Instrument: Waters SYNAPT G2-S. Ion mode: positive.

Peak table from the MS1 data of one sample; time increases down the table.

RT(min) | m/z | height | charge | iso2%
7.19 | 137.060 | 5.6e2 | - | -
7.19 | 153.065 | 5.0e2 | - | -
7.19 | 121.028 | 4.0e2 | - | -
7.21 | 247.129 | 1.4e3 | 1 | -
7.21 | 175.082 | 9.2e2 | - | -
7.21 | 393.167 | 7.9e2 | - | -
7.21 | 342.139 | 6.2e2 | - | -
7.21 | 157.123 | 4.5e2 | - | -
7.21 | 172.071 | 4.1e2 | - | -
7.23 | 239.139 | 9.4e2 | - | -
7.23 | 175.144 | 7.7e2 | - | -
7.23 | 256.081 | 6.4e2 | - | -
7.23 | 127.086 | 5.6e2 | - | -
7.23 | 389.120 | 4.4e2 | - | -
7.23 | 147.044 | 4.2e2 | - | -
7.23 | 138.022 | 4.0e2 | - | -
7.24 | 167.071 | 7.2e2 | - | -
7.24 | 110.071 | 5.6e2 | - | -
7.24 | 156.077 | 4.6e2 | - | -
7.24 | 346.124 | 4.6e2 | - | -
7.24 | 267.516 | 4.1e2 | - | -
7.24 | 258.132 | 4.0e2 | - | -
7.26 | 302.087 | 9.7e2 | - | -
7.26 | 227.091 | 9.3e2 | - | -
7.26 | 360.150 | 8.2e2 | - | -
7.29 | 145.049 | 2.1e3 | 1 | -
7.29 | 289.115 | 1.8e3 | 1 | -
7.29 | 305.088 | 1.4e3 | - | -
7.29 | 524.235 | 8.3e2 | - | -
7.29 | 267.674 | 6.3e2 | - | -
7.29 | 267.641 | 5.8e2 | - | -
7.29 | 289.089 | 5.3e2 | - | -
7.29 | 267.724 | 5.0e2 | - | -
7.29 | 267.608 | 4.9e2 | - | -
7.29 | 345.176 | 4.7e2 | - | -
7.31 | 296.065 | 1.1e3 | - | -
7.31 | 184.073 | 9.6e2 | - | -
7.31 | 127.039 | 8.3e2 | - | -
7.31 | 426.198 | 4.5e2 | - | -
7.31 | 267.112 | 4.3e2 | - | -
7.32 | 317.160 | 1.7e3 | - | -
7.32 | 168.065 | 1.4e3 | - | -
7.32 | 319.194 | 8.0e2 | - | -
7.32 | 442.097 | 7.1e2 | - | -
7.32 | 118.086 | 6.1e2 | - | -
7.32 | 362.371 | 4.9e2 | - | -
7.34 | 167.034 | 5.7e2 | - | -
7.34 | 611.177 | 5.1e2 | - | -
7.34 | 738.371 | 4.3e2 | - | -
7.36 | 292.102 | 1.2e3 | - | -
7.36 | 330.190 | 1.1e3 | - | -
7.36 | 196.060 | 5.7e2 | - | -
7.36 | 408.147 | 5.5e2 | - | -
7.36 | 348.069 | 5.3e2 | - | -
7.36 | 179.034 | 4.3e2 | - | -
7.36 | 197.045 | 4.1e2 | - | -
7.38 | 282.151 | 1.5e3 | - | -
7.38 | 171.112 | 9.0e2 | - | -
7.38 | 276.122 | 6.8e2 | 1 | -
7.38 | 357.212 | 5.0e2 | 1 | -
7.38 | 214.071 | 4.1e2 | - | -
7.39 | 163.060 | 1.7e3 | 1 | -
7.39 | 393.168 | 1.3e3 | 1 | -
7.39 | 834.237 | 1.0e3 | - | -
7.39 | 208.027 | 8.1e2 | - | -
7.39 | 197.080 | 7.4e2 | - | -
7.39 | 254.102 | 7.4e2 | - | -
7.39 | 267.618 | 7.3e2 | - | -
7.39 | 147.112 | 6.6e2 | - | -
7.39 | 239.139 | 5.8e2 | - | -
7.39 | 267.463 | 4.8e2 | - | -
7.39 | 166.123 | 4.4e2 | - | -
7.39 | 153.102 | 4.4e2 | - | -
7.39 | 367.110 | 4.4e2 | - | -
7.41 | 134.097 | 7.4e2 | - | -
7.41 | 190.017 | 7.1e2 | - | -
7.41 | 276.190 | 4.2e2 | - | -
7.41 | 267.553 | 4.1e2 | - | -
7.43 | 626.312 | 1.5e3 | 1 | -
7.43 | 267.528 | 4.3e2 | - | -
7.44 | 267.635 | 8.1e2 | 1 | -
7.44 | 179.118 | 8.1e2 | - | -
7.44 | 377.145 | 6.8e2 | - | -
7.44 | 267.580 | 6.6e2 | - | -
7.44 | 267.719 | 6.2e2 | - | -
7.44 | 314.122 | 5.5e2 | - | -
7.44 | 267.540 | 4.1e2 | - | -
7.46 | 249.123 | 2.0e3 | 1 | -
7.46 | 154.086 | 1.3e3 | 1 | -
7.46 | 267.681 | 8.5e2 | 1 | -
7.46 | 267.629 | 7.4e2 | - | -
7.46 | 267.705 | 7.0e2 | - | -
7.46 | 164.107 | 7.0e2 | - | -
7.46 | 451.123 | 6.1e2 | - | -
7.46 | 267.656 | 6.0e2 | - | -
7.46 | 267.736 | 4.8e2 | - | -
7.48 | 533.259 | 2.1e3 | 1 | -
7.48 | 289.116 | 1.2e3 | - | -
7.48 | 305.088 | 1.2e3 | - | -
7.48 | 267.710 | 8.3e2 | - | -
7.48 | 180.102 | 8.0e2 | - | -
7.48 | 267.727 | 6.4e2 | - | -
7.48 | 110.096 | 5.3e2 | - | -
7.48 | 267.600 | 4.7e2 | - | -
7.50 | 302.159 | 1.1e3 | - | -
7.50 | 442.096 | 1.0e3 | - | -
7.50 | 192.032 | 6.0e2 | - | -
7.50 | 596.302 | 5.2e2 | 1 | -
7.50 | 204.088 | 4.6e2 | - | -
7.51 | 370.073 | 5.4e2 | - | -
7.51 | 267.649 | 4.2e2 | - | -
7.53 | 707.220 | 1.3e3 | 1 | -
7.53 | 260.123 | 6.3e2 | - | -
7.53 | 343.122 | 5.7e2 | - | -
7.53 | 585.285 | 5.6e2 | - | -
7.53 | 303.164 | 5.3e2 | - | -
7.53 | 685.241 | 4.6e2 | - | -
7.56 | 190.017 | 1.3e3 | - | -
7.56 | 208.027 | 1.2e3 | - | -
7.56 | 336.107 | 1.1e3 | - | -
7.56 | 160.076 | 1.0e3 | - | -
7.56 | 128.070 | 6.5e2 | - | -
7.56 | 177.102 | 5.9e2 | - | -
7.56 | 126.022 | 5.1e2 | - | -
7.56 | 240.134 | 5.0e2 | - | -
7.56 | 358.186 | 4.1e2 | - | -
7.58 | 124.087 | 2.0e3 | - | -
7.58 | 276.118 | 1.2e3 | - | -
7.58 | 283.129 | 9.3e2 | - | -
7.58 | 304.150 | 8.6e2 | 1 | 84
7.58 | 262.102 | 8.1e2 | - | -
7.58 | 383.203 | 7.1e2 | - | -
7.58 | 285.144 | 6.4e2 | - | -
7.58 | 212.091 | 5.1e2 | - | -
7.58 | 275.091 | 5.1e2 | - | -
7.58 | 276.105 | 5.0e2 | - | -
7.58 | 326.132 | 4.7e2 | - | -
7.58 | 238.107 | 4.7e2 | - | -
7.58 | 379.149 | 4.3e2 | - | -
7.58 | 159.077 | 4.2e2 | - | -
7.58 | 265.084 | 4.1e2 | - | -
7.58 | 174.076 | 4.0e2 | - | -
7.58 | 208.170 | 4.0e2 | - | -
7.59 | 296.159 | 1.8e3 | - | -
7.59 | 256.117 | 1.1e3 | - | -
7.59 | 213.123 | 1.0e3 | - | -
7.59 | 301.139 | 7.0e2 | - | -
7.59 | 234.097 | 7.0e2 | - | -
7.59 | 386.163 | 5.4e2 | - | -
7.59 | 264.120 | 5.1e2 | - | -
7.59 | 138.973 | 4.7e2 | - | -
7.61 | 357.165 | 1.2e3 | 1 | -
7.61 | 261.108 | 9.2e2 | - | -
7.61 | 268.117 | 7.6e2 | - | -
7.61 | 341.133 | 6.6e2 | - | -
7.61 | 274.110 | 5.9e2 | - | -
7.61 | 257.085 | 5.9e2 | - | -
7.61 | 224.092 | 5.8e2 | - | -
7.61 | 384.186 | 5.5e2 | - | -
7.61 | 130.050 | 5.0e2 | - | -
7.61 | 298.099 | 4.7e2 | - | -
7.63 | 361.171 | 2.1e3 | 1 | -
7.63 | 275.160 | 1.3e3 | - | -
7.63 | 190.107 | 1.3e3 | - | -
7.64 | 340.062 | 1.9e3 | - | -
7.64 | 833.238 | 1.4e3 | - | -
7.64 | 314.160 | 5.9e2 | - | -
7.64 | 166.097 | 5.1e2 | - | -
7.64 | 240.085 | 4.8e2 | - | -
7.66 | 162.113 | 1.4e3 | - | -
7.66 | 295.127 | 1.1e3 | - | -
7.66 | 132.077 | 6.8e2 | - | -
7.66 | 215.139 | 5.9e2 | - | -
7.66 | 336.164 | 5.8e2 | - | -
7.66 | 114.066 | 4.8e2 | - | -
7.68 | 313.051 | 1.3e3 | - | -
7.68 | 168.066 | 1.3e3 | - | -
7.68 | 360.201 | 1.3e3 | - | -
7.68 | 327.155 | 1.2e3 | 1 | -
7.68 | 297.107 | 8.5e2 | - | -
7.68 | 259.139 | 7.4e2 | - | -
7.68 | 276.108 | 5.0e2 | - | -
7.68 | 164.037 | 4.6e2 | - | -
7.68 | 222.097 | 4.1e2 | - | -
7.70 | 101.060 | 1.9e3 | - | -
7.70 | 422.194 | 1.3e3 | - | -
7.70 | 251.102 | 5.3e2 | - | -
7.70 | 275.124 | 4.1e2 | - | -
7.70 | 590.310 | 3.9e2 | - | -
7.71 | 832.238 | 1.8e3 | - | -
7.71 | 380.153 | 6.2e2 | - | -
7.73 | 218.113 | 1.8e3 | - | -
7.73 | 262.104 | 7.2e2 | - | -
7.73 | 125.059 | 6.3e2 | - | -
7.73 | 143.070 | 5.6e2 | - | -
7.75 | 227.091 | 1.5e3 | 1 | -
7.75 | 271.129 | 1.1e3 | - | -
7.75 | 362.216 | 9.1e2 | - | -
7.75 | 244.128 | 6.2e2 | - | -
7.75 | 269.149 | 5.8e2 | - | -
7.75 | 246.107 | 5.7e2 | - | -
7.75 | 245.101 | 5.4e2 | - | -
7.76 | 311.122 | 1.4e3 | - | -
7.76 | 316.051 | 7.2e2 | - | -
7.76 | 611.182 | 5.0e2 | - | -
7.78 | 302.159 | 1.5e3 | - | -
7.78 | 227.110 | 9.4e2 | - | -
7.78 | 216.099 | 8.5e2 | - | -
7.78 | 253.155 | 7.8e2 | - | -
7.78 | 224.102 | 6.1e2 | - | -
7.78 | 143.081 | 5.5e2 | - | -
7.78 | 322.147 | 4.7e2 | - | -
7.78 | 517.092 | 4.1e2 | - | -
7.80 | 211.057 | 8.1e2 | - | -
7.83 | 686.199 | 1.3e3 | - | -
7.83 | 404.057 | 1.0e3 | - | -
7.83 | 420.031 | 1.0e3 | - | -
7.83 | 237.035 | 8.2e2 | - | -
7.83 | 188.034 | 7.4e2 | - | -
7.83 | 762.216 | 4.7e2 | 1 | -
7.83 | 167.034 | 4.3e2 | - | -
7.83 | 243.133 | 4.1e2 | - | -
7.83 | 370.059 | 4.0e2 | 1 | -
7.84 | 162.022 | 1.8e3 | - | -
7.84 | 261.144 | 1.5e3 | 1 | -
7.84 | 366.062 | 8.7e2 | - | -
7.84 | 212.103 | 8.5e2 | - | -
7.84 | 306.154 | 7.4e2 | - | -
7.84 | 271.139 | 5.4e2 | - | -
7.84 | 368.059 | 5.1e2 | - | -
7.84 | 305.023 | 4.5e2 | - | -
7.84 | 241.030 | 4.5e2 | - | -
7.84 | 308.097 | 4.1e2 | - | -
7.84 | 306.079 | 4.0e2 | - | -
7.86 | 277.103 | 4.2e2 | - | -
7.88 | 356.180 | 1.3e3 | - | -
7.88 | 361.087 | 1.2e3 | - | -
7.88 | 204.123 | 7.4e2 | - | -
7.88 | 344.163 | 5.5e2 | - | -
7.90 | 238.069 | 1.8e3 | - | -
7.90 | 260.149 | 1.6e3 | - | -
7.90 | 304.139 | 1.6e3 | - | -
7.90 | 271.129 | 1.4e3 | - | -
7.90 | 230.102 | 1.2e3 | - | -
7.90 | 170.081 | 1.2e3 | - | -
7.90 | 290.134 | 1.1e3 | - | -
7.90 | 184.096 | 8.9e2 | - | -
7.90 | 320.143 | 5.1e2 | - | -
7.90 | 313.139 | 4.9e2 | - | -
7.90 | 233.113 | 4.6e2 | - | -
7.90 | 152.070 | 4.6e2 | - | -
7.90 | 424.184 | 4.3e2 | - | -
7.90 | 317.097 | 4.3e2 | - | -
7.90 | 357.071 | 4.2e2 | - | -
7.90 | 431.249 | 4.2e2 | - | -
7.90 | 272.125 | 4.1e2 | - | -
7.91 | 327.094 | 1.6e3 | - | -
7.91 | 311.121 | 1.4e3 | - | -
7.91 | 289.138 | 1.1e3 | - | -
7.91 | 511.248 | 1.0e3 | - | -
7.91 | 198.076 | 8.6e2 | - | -
7.91 | 242.015 | 7.2e2 | - | -
7.91 | 284.051 | 6.3e2 | - | -
7.91 | 242.065 | 5.1e2 | - | -
7.91 | 231.123 | 4.8e2 | - | -
7.93 | 287.142 | 1.8e3 | - | -
7.93 | 268.079 | 1.3e3 | - | -
7.93 | 496.163 | 1.3e3 | 1 | -
7.93 | 365.139 | 5.2e2 | - | -
7.93 | 252.019 | 4.4e2 | - | -
7.93 | 611.178 | 4.3e2 | - | -
7.95 | 213.075 | 1.1e3 | - | -
7.95 | 212.091 | 5.8e2 | - | -
7.95 | 186.076 | 4.6e2 | - | -
7.95 | 393.100 | 4.5e2 | - | -
7.95 | 305.134 | 4.1e2 | - | -
7.96 | 302.159 | 1.6e3 | - | -
7.96 | 226.069 | 1.4e3 | - | -
7.96 | 420.031 | 1.0e3 | - | -
7.96 | 160.040 | 7.0e2 | - | -
7.96 | 201.065 | 4.9e2 | - | -
7.96 | 365.144 | 4.6e2 | - | -
7.96 | 200.091 | 4.0e2 | - | -
7.98 | 404.058 | 1.8e3 | - | -
7.98 | 144.065 | 1.5e3 | - | -
7.98 | 178.049 | 1.4e3 | - | -
7.98 | 155.081 | 1.4e3 | - | -
7.98 | 231.085 | 5.2e2 | - | -
7.98 | 486.196 | 4.3e2 | - | -
7.98 | 308.120 | 4.0e2 | - | -
7.98 | 364.064 | 4.0e2 | - | -
7.98 | 315.155 | 3.9e2 | - | -
8.00 | 290.086 | 1.7e3 | - | -
8.00 | 348.089 | 7.9e2 | - | -
8.00 | 212.103 | 7.5e2 | - | -
8.00 | 214.072 | 4.2e2 | - | -
8.00 | 197.044 | 4.1e2 | - | -
8.00 | 381.116 | 3.9e2 | - | -
8.02 | 168.102 | 1.1e3 | - | -
8.02 | 265.084 | 6.6e2 | - | -
8.02 | 195.042 | 6.5e2 | - | -
8.02 | 541.258 | 4.6e2 | - | -
8.03 | 151.076 | 1.3e3 | - | -
8.03 | 176.091 | 1.2e3 | - | -
8.03 | 344.133 | 1.2e3 | 1 | -
8.03 | 259.092 | 1.0e3 | - | -
8.03 | 440.213 | 8.7e2 | - | -
8.03 | 211.071 | 8.1e2 | - | -
8.03 | 301.150 | 5.4e2 | - | -
8.03 | 598.282 | 5.3e2 | - | -
8.03 | 569.273 | 4.9e2 | - | -
8.03 | 360.127 | 4.3e2 | - | -
8.03 | 308.096 | 4.0e2 | - | -
8.05 | 162.112 | 1.6e3 | - | -
8.05 | 312.154 | 7.8e2 | - | -
8.05 | 328.080 | 6.1e2 | - | -
8.05 | 132.077 | 6.0e2 | - | -
8.05 | 365.138 | 5.2e2 | 1 | -
8.05 | 360.068 | 5.2e2 | - | -
8.07 | 231.068 | 1.3e3 | - | -
8.07 | 300.154 | 9.5e2 | - | -
8.07 | 312.103 | 8.8e2 | - | -
8.07 | 207.065 | 7.7e2 | - | -
8.07 | 299.109 | 6.7e2 | - | -
8.07 | 126.022 | 6.3e2 | - | -
8.07 | 288.082 | 5.6e2 | - | -
8.07 | 197.140 | 5.4e2 | - | -
8.07 | 381.114 | 5.1e2 | - | -
8.07 | 328.076 | 4.9e2 | - | -
8.07 | 107.049 | 4.7e2 | - | -
8.10 | 255.064 | 1.7e3 | - | -
8.10 | 116.070 | 1.3e3 | - | -
8.10 | 568.270 | 1.1e3 | - | -
8.10 | 238.037 | 9.4e2 | - | -
8.10 | 171.076 | 8.9e2 | - | -
8.10 | 258.097 | 8.7e2 | - | -
8.10 | 290.134 | 8.4e2 | - | -
8.10 | 274.059 | 8.1e2 | - | -
8.10 | 109.076 | 6.0e2 | - | -
8.10 | 197.081 | 5.5e2 | - | -
8.10 | 786.360 | 4.6e2 | - | -
8.10 | 798.461 | 4.5e2 | - | -
8.10 | 153.065 | 4.2e2 | - | -
8.10 | 312.108 | 4.0e2 | - | -
8.11 | 255.084 | 1.3e3 | - | -
8.11 | 142.050 | 1.2e3 | - | -
8.11 | 179.070 | 1.0e3 | - | -
8.11 | 234.133 | 5.3e2 | - | -
8.11 | 297.095 | 5.3e2 | - | -
8.11 | 210.037 | 4.3e2 | - | -
8.11 | 172.060 | 4.2e2 | - | -
8.13 | 413.238 | 2.2e3 | 1 | -
8.13 | 288.144 | 1.7e3 | - | -
8.13 | 213.075 | 1.3e3 | - | -
8.13 | 227.102 | 5.9e2 | - | -
8.13 | 354.128 | 5.7e2 | - | -
8.13 | 125.071 | 3.9e2 | - | -
8.15 | 408.179 | 9.2e2 | 1 | -
8.15 | 129.054 | 4.3e2 | - | -
8.16 | 542.256 | 7.3e2 | - | -
8.16 | 195.043 | 6.6e2 | - | -
8.16 | 336.105 | 5.6e2 | - | -
8.18 | 241.049 | 2.1e3 | - | -
8.18 | 360.129 | 1.1e3 | 1 | -
8.18 | 195.044 | 6.7e2 | - | -
8.18 | 247.129 | 5.3e2 | - | -
8.18 | 141.102 | 4.4e2 | - | -
8.20 | 317.170 | 1.0e3 | - | -
8.20 | 384.150 | 9.6e2 | - | -
8.20 | 204.134 | 4.5e2 | - | -
8.22 | 196.060 | 1.9e3 | - | -
8.22 | 319.161 | 1.7e3 | - | -
8.22 | 266.032 | 1.4e3 | - | -
8.22 | 302.054 | 1.2e3 | - | -
8.22 | 302.133 | 9.9e2 | - | -
8.22 | 351.175 | 9.4e2 | - | -
8.22 | 447.092 | 9.2e2 | 1 | -
8.22 | 223.119 | 7.9e2 | - | -
8.22 | 271.061 | 5.9e2 | - | -
8.22 | 211.144 | 5.0e2 | - | -
8.22 | 237.133 | 4.8e2 | - | -
8.22 | 320.169 | 4.4e2 | - | -
8.23 | 192.102 | 1.7e3 | - | -
8.23 | 342.118 | 1.5e3 | - | -
8.23 | 271.058 | 1.1e3 | - | -
8.23 | 292.102 | 8.6e2 | - | -
8.23 | 258.097 | 8.3e2 | - | -
8.23 | 310.175 | 7.9e2 | - | -
8.23 | 333.165 | 6.5e2 | - | -
8.23 | 122.069 | 5.2e2 | - | -
8.23 | 352.183 | 5.1e2 | - | -
8.23 | 324.155 | 3.9e2 | - | -
8.25 | 453.122 | 1.1e3 | - | -
8.25 | 213.087 | 1.1e3 | - | -
8.25 | 111.055 | 5.2e2 | - | -
8.25 | 143.081 | 4.8e2 | - | -
8.25 | 452.205 | 4.3e2 | - | -
8.25 | 339.152 | 4.2e2 | - | -
8.27 | 786.360 | 6.9e2 | - | -
8.27 | 195.113 | 6.3e2 | - | -
